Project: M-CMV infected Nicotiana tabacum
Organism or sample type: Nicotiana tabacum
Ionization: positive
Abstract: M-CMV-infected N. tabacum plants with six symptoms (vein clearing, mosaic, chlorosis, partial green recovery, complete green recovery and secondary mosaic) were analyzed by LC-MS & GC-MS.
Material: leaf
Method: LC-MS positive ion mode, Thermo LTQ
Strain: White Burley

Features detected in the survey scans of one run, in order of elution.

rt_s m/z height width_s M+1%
323 958.9 1.1e4 5 -
323 626.3 6.9e4 7 57
323 386.1 6.5e4 2 37
323 321.4 5.8e4 3 -
323 391.3 4.2e4 6 -
323 314.1 3.7e4 2 -
323 308.2 3.4e4 2 -
323 319.5 3.4e4 2 -
323 853.9 3.2e4 3 41
323 320.4 2.9e4 6 -
323 313.3 2.5e4 2 -
323 328.3 1.8e4 7 -
323 970.1 1.7e4 2 81
323 221.2 1.2e4 3 -
323 902.6 1.2e4 5 -
323 629.7 1.2e4 2 -
323 767.3 6.4e4 2 49
323 369.3 5.0e4 1 -
323 766.4 3.9e4 3 -
323 390.4 3.2e4 2 -
323 385.5 2.8e4 2 -
323 835.1 2.8e4 4 38
323 905.1 2.7e4 10 -
323 395.4 2.7e4 5 -
323 269.3 2.5e4 3 -
323 925.2 2.0e4 3 -
323 967.0 1.8e4 6 -
323 770.6 1.7e4 2 -
323 794.8 1.7e4 4 -
323 275.3 1.5e4 6 -
323 860.8 1.5e4 14 -
323 779.1 1.4e4 2 -
323 822.5 1.2e4 5 -
324 880.4 6.9e4 4 -
324 317.4 5.1e4 2 -
324 230.3 2.6e4 2 -
324 625.5 2.0e4 4 -
324 642.4 1.8e4 6 -
324 852.8 1.7e4 6 -
324 789.6 1.6e4 6 -
